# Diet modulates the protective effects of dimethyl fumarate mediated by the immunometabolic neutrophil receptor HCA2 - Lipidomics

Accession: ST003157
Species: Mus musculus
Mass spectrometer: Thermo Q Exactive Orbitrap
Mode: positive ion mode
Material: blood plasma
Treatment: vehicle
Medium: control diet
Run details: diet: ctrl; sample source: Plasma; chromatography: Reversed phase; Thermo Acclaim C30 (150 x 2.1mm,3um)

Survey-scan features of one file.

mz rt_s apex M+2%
1576.1262 503 1.0e7 62
2389.1787 503 9.7e6 -
1986.8940 503 9.4e6 -
2388.6711 503 8.0e6 86
2039.3968 503 7.1e6 -
807.6724 503 5.3e6 -
2417.6881 503 5.1e6 -
2025.9003 503 4.8e6 -
2378.1767 503 4.3e6 -
2419.1841 503 4.2e6 -
2017.4043 503 3.8e6 -
1221.8446 503 3.7e6 -
2420.6880 503 3.7e6 -
1220.3414 503 3.6e6 -
766.5724 503 3.5e6 -
1985.3801 503 3.5e6 -
1571.6217 503 3.5e6 -
2014.8996 503 3.0e6 -
844.5175 503 2.6e6 -
818.0559 503 2.2e6 -
790.5760 503 2.0e6 -
1547.0908 503 1.7e6 -
1406.1381 507 7.0e6 -
1987.3934 507 6.4e6 -
1974.9019 507 5.5e6 -
2391.1834 507 5.1e6 -
1582.6143 507 4.0e6 -
2453.1754 507 3.8e6 -
1934.4012 507 3.3e6 -
685.5597 507 3.2e6 -
2401.6746 507 2.4e6 -
1181.3403 507 2.3e6 -
2432.1940 507 2.2e6 -
1668.1044 507 1.8e6 -
2444.1893 507 1.6e6 -
1531.1136 509 1.0e7 45
776.5764 509 5.1e6 -
2050.3961 509 4.8e6 -
2466.6974 509 3.9e6 -
2028.9142 509 3.9e6 -
1180.8414 509 3.4e6 -
1999.9009 509 3.2e6 -
2000.4044 509 2.9e6 -
2040.9001 509 2.8e6 -
716.5559 509 1.6e6 -
1535.1494 513 1.1e7 46
2063.4002 513 4.6e6 -
2063.9065 513 4.3e6 -
1636.6245 513 3.8e6 -
1244.3370 513 3.5e6 -
1596.1266 513 2.7e6 97
1647.1152 513 2.6e6 -
1703.0980 513 2.4e6 -
1233.3427 513 2.2e6 -
1652.0867 513 1.2e6 -
805.6193 516 8.8e6 -
599.5017 516 7.9e6 -
1558.1322 516 2.8e6 -
737.6398 519 1.2e7 -
896.5339 519 4.2e6 -
625.5173 522 8.5e6 -
796.5828 522 8.2e6 -
613.5177 522 7.7e6 -
1610.1129 522 4.6e6 -
841.5668 522 3.9e6 -
872.5377 522 3.2e6 -
1520.2066 526 5.3e6 -
1195.3276 526 4.7e6 -
1606.0968 526 2.7e6 -
1655.1072 526 1.9e6 -
1575.6186 529 1.2e7 -
2358.1837 529 1.1e7 55
2358.6850 529 1.0e7 -
1967.9057 529 8.2e6 55
1586.6091 529 7.3e6 -
2346.1891 529 7.2e6 -
1184.8402 529 5.9e6 -
2371.6924 532 1.0e7 58
1979.9044 532 7.0e6 -
1968.4111 532 6.1e6 -
2372.1872 532 5.5e6 -
1589.6308 532 4.6e6 -
575.5013 532 3.8e6 -
2307.6763 532 3.0e6 -
1989.8989 532 2.3e6 -
1612.1266 536 1.2e7 -
790.5374 536 1.0e7 -
1572.0976 536 8.5e6 -
1563.1101 540 6.2e6 -
2321.1824 540 5.9e6 -
2333.6847 540 5.6e6 -
1941.8960 540 3.5e6 -
2299.1843 543 1.2e7 -
1920.9117 543 1.0e7 -
1894.9015 543 9.6e6 -
1921.4213 543 6.8e6 -
1905.8942 543 6.8e6 -
2301.1908 543 5.0e6 -
2666.4798 543 4.8e6 -
2679.4731 543 4.2e6 -
